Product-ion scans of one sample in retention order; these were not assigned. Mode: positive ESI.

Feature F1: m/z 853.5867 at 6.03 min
119.0829	3
199.1500	3
590.6950	3
789.9231	3
793.3804	4
849.5227	4
850.5474	7
850.6458	3
851.5890	3
853.5888	100

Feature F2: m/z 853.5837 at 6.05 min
135.0947	2
160.1453	2
177.1095	2
199.1290	2
265.1706	3
658.4109	2
849.6449	3
850.5579	2
851.6473	2
853.5891	100

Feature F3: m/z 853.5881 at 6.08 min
89.0605	5
177.1196	2
178.1167	2
291.2373	2
571.3424	2
644.3303	2
795.3932	2
850.4730	3
850.5736	2
853.5891	100

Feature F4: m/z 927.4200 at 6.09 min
89.0585	11
169.1013	8
305.2253	11
426.2679	9
747.3597	8
807.3757	14
867.4017	24
925.4421	27
925.5613	20
927.4183	100

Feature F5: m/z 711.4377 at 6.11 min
87.0427	49
89.0591	43
133.0844	100
144.0759	31
177.1133	39
451.2293	31
709.3397	79
709.4419	74
709.7809	53
711.4350	84

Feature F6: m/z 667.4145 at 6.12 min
89.0592	71
133.0849	58
144.0784	16
177.1125	37
221.1416	25
243.1519	19
247.2045	19
665.4227	54
665.7625	54
667.4092	100

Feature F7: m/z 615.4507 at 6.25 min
89.0595	5
133.0849	7
177.1117	4
221.1380	1
227.2007	100
228.2040	16
229.2083	1
597.4207	19
598.4247	7
615.4505	20

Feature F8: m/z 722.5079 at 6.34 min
87.0424	10
89.0599	26
133.0863	30
247.2047	16
291.2328	24
605.3428	8
641.3486	13
665.3541	15
705.4837	11
722.5049	100

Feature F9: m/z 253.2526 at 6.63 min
83.0860	7
99.0737	10
109.1014	19
123.1158	30
141.1280	33
142.1395	10
169.1506	11
235.2420	27
236.2433	10
253.2542	100

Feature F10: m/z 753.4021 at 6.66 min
513.3190	11
573.3403	10
633.3575	21
693.3848	38
694.3886	13
749.4667	14
750.4624	26
751.4214	28
751.4698	19
753.4037	100

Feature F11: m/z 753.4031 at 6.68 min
177.1129	12
185.1342	6
453.2914	6
573.3423	7
691.4087	6
693.3871	17
749.4668	15
750.4640	11
751.4277	34
753.4044	100

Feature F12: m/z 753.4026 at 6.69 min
157.1225	7
215.1616	8
453.3015	10
513.3167	8
573.3413	13
633.3555	7
693.3766	19
694.3890	11
751.4272	27
753.4018	100

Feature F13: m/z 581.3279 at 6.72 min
102.0688	5
131.0670	5
401.2665	12
461.2921	18
462.2919	5
519.3344	6
521.3123	19
522.3103	10
579.3404	17
581.3318	100

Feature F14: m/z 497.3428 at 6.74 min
89.0577	3
123.1201	4
255.2342	14
317.2889	3
375.2520	11
435.2661	16
436.2743	4
494.3140	4
495.2945	100
497.3459	50

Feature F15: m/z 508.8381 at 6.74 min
89.0619	26
117.0917	14
175.1358	13
178.1141	11
227.2004	33
255.2315	100
256.2246	15
331.2621	13
506.3064	24
507.2961	46

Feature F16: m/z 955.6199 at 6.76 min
89.0612	4
255.2319	16
256.2337	10
257.2337	3
951.5222	3
951.6425	9
952.6683	6
953.4812	7
953.6257	4
955.6205	100

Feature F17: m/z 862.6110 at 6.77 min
87.0448	4
89.0585	14
133.0852	22
177.1113	4
255.2319	100
256.2357	32
257.2440	3
845.5851	6
859.5155	4
862.6117	57

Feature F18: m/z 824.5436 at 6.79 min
89.0600	2
256.2367	3
595.3301	4
820.5909	4
821.5913	3
822.0004	1
824.5433	100

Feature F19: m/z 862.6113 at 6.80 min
87.0432	3
89.0601	11
133.0853	19
177.1136	5
255.2314	100
256.2392	18
845.5940	3
859.5062	4
860.4858	3
862.6134	51

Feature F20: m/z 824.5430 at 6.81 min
255.2339	3
256.2292	3
595.3257	3
596.3442	1
820.5894	3
821.5461	1
821.5931	2
824.5439	100

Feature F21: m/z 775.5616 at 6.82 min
89.0598	6
133.0859	5
177.1115	3
255.2322	100
256.2358	20
257.2395	3
551.3078	2
757.5358	7
758.5396	2
775.5632	21

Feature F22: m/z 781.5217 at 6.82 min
779.5143	100
781.5206	11

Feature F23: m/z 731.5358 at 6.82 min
89.0593	5
133.0852	7
177.1104	3
255.2319	100
256.2358	17
507.2750	2
713.5034	9
714.5079	2
728.4245	3
731.5373	23

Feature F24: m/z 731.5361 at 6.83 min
89.0591	6
133.0845	5
177.1108	4
255.2318	100
256.2350	17
257.2395	2
507.2769	2
713.5040	11
714.5108	3
731.5358	31

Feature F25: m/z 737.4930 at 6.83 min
735.4874	100
737.4935	11

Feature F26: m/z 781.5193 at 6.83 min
779.5140	100
781.5240	11

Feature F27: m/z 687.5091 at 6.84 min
89.0597	5
133.0860	7
177.1118	3
255.2320	100
256.2353	18
257.2369	2
463.2530	2
669.4774	16
670.4801	5
687.5071	30

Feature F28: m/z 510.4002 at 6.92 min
89.0594	2
133.0831	4
142.9387	5
255.2328	100
256.2351	17
257.2403	5
493.3713	11
494.3752	5
507.2874	2
510.3995	13

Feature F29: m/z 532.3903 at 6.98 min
117.0511	23
117.0886	96
118.0933	29
146.1127	21
175.1346	100
204.1509	18
233.1735	47
262.1847	14
529.3367	91
530.3365	43

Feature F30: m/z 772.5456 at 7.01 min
133.0867	9
171.1379	100
172.1411	17
203.1777	6
633.3804	11
768.4329	8
769.4393	8
770.1710	6
771.0225	6
772.5379	35

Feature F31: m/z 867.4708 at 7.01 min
133.0874	8
188.1524	9
627.3894	11
687.4167	9
807.4413	15
861.1912	9
863.4934	12
864.4701	10
865.5009	40
867.4728	100

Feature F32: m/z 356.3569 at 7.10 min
83.0835	11
149.1307	8
303.2973	8
321.3157	9
331.2986	24
338.3019	9
338.3425	100
339.3455	13
340.3452	14
354.2169	9

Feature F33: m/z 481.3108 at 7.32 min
89.0603	33
102.0681	9
133.0922	5
177.1132	11
239.2342	6
283.2645	87
284.2657	15
438.3159	5
479.3311	15
481.3085	100

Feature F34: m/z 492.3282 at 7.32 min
81.0673	9
89.0603	16
115.0686	7
166.0959	8
206.2016	7
281.2502	8
283.2642	100
284.2703	21
429.2755	7
490.3623	12

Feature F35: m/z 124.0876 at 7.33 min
123.0909	13
123.7917	5
124.0860	100

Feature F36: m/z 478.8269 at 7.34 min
80.0553	5
89.0631	7
133.0863	7
153.1282	5
199.1707	7
239.2347	6
283.2639	100
284.2775	12
285.2647	7
333.1924	5

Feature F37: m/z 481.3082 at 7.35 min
89.0590	4
133.0844	6
199.1692	3
232.1234	1
240.2446	2
283.2623	21
284.2650	3
479.3005	2
479.3318	3
481.3080	100

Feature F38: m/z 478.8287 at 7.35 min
91.0567	9
131.0730	9
157.1218	9
166.0866	11
171.0605	9
188.1070	10
207.0918	11
240.2603	9
283.2629	100
329.2241	10

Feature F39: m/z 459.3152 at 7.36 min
83.0843	6
87.0457	6
89.0592	10
133.0834	8
152.0829	5
155.0999	6
177.1090	13
283.2617	100
284.2654	18
457.3462	10

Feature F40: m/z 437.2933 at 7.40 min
98.9839	53
143.1018	5
257.2408	5
283.2476	5
317.2424	8
353.1838	5
377.2662	15
403.3380	6
435.3052	15
437.2873	100

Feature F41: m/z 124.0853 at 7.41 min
83.0583	4
108.0454	4
124.0871	100

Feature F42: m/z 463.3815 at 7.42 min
97.1010	8
123.1181	7
165.0913	58
166.0949	13
189.1243	8
191.1046	8
205.1218	22
206.1257	6
427.3551	100
428.3579	38

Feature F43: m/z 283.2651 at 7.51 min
98.1054	8
111.0677	4
168.0734	8
220.1685	6
242.2511	6
242.2856	4
259.8958	4
267.1594	7
281.2552	6
283.2627	100

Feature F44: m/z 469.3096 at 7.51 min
120.9549	2
137.0583	2
187.0589	4
206.1041	2
294.3266	3
307.2721	4
325.2105	2
374.8216	2
466.5399	3
469.3145	100

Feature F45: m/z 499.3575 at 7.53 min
87.0445	6
93.0662	5
281.1732	6
319.3050	6
397.9478	8
419.4685	8
480.3039	6
497.2382	6
497.3441	11
499.3607	100

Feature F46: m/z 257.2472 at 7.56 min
85.1048	16
89.0577	22
99.1154	8
103.0770	16
113.1351	10
117.0914	14
123.1156	10
205.1818	10
215.2030	9
257.2486	100

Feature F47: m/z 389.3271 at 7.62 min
189.1306	6
283.2645	100
284.2673	15
285.2715	11
303.8279	7
371.2229	6
387.1995	6

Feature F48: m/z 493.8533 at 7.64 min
89.0608	99
95.0809	38
98.9839	53
133.0841	100
177.1121	29
188.0993	37
232.1309	34
373.2188	55
485.3331	56
493.8565	32

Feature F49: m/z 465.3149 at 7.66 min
83.0859	7
111.1175	8
188.1152	14
211.1125	8
341.2270	9
405.2929	9
406.3044	8
421.3588	10
463.3105	7
465.3193	100

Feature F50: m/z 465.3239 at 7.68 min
127.1546	8
133.0834	13
165.0911	19
166.0898	12
173.1349	9
345.2792	17
351.1984	8
405.2983	8
463.3117	8
465.3176	100

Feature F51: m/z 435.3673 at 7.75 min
98.9841	100
113.0620	7
116.9970	8
119.0854	5
127.1436	5
228.0384	5
274.7448	5
297.2083	5
388.3318	5
392.3475	5

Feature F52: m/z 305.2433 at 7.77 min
85.0983	100
155.1410	49
183.1712	95
212.2323	38
272.9037	44
303.1690	45

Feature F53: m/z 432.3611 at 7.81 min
81.0671	7
98.9835	40
150.0679	7
151.0762	21
152.0855	11
189.0919	10
191.1032	11
267.1704	6
414.3527	100
415.3544	16

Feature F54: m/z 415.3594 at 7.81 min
111.1199	9
119.0830	9
151.0773	100
153.1597	10
177.0946	9
191.1099	16
192.1084	10
271.2057	15
413.2916	15
413.3239	17

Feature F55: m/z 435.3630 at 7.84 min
77.0562	6
89.0578	5
98.9842	100
116.9954	12
152.0795	9
172.9935	6
267.1731	18
341.2649	6
433.2931	6
433.3619	6

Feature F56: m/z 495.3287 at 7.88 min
89.0584	10
98.9825	8
133.0882	19
155.1001	7
177.1108	6
221.1405	10
311.2954	83
312.2969	16
493.3542	8
495.3230	100

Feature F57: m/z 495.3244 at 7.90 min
98.9838	5
133.0848	15
177.1113	4
221.1391	6
311.2953	33
312.2961	12
313.2911	5
493.2278	8
493.3643	7
495.3239	100

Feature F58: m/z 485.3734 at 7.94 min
80.9489	24
99.0751	24
152.1333	33
185.1317	25
214.1548	21
311.2998	25
312.2925	26
361.3531	24
483.3334	100
483.4073	25

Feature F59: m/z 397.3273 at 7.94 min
86.1066	10
121.9073	7
132.1008	11
181.0409	8
192.9086	6
278.2599	6
301.1722	7
379.3152	9
395.2204	6
397.3289	100

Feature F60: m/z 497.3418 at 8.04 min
172.1443	5
173.0236	4
201.1262	3
255.0786	5
311.2944	5
317.1585	4
391.2889	3
493.0814	3
494.5648	11
497.3480	100

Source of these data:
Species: Homo sapiens
MS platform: maXis
Study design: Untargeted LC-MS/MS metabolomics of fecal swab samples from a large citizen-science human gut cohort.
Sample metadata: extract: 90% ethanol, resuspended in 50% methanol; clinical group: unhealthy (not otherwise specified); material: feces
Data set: AmericanGut3K dataset
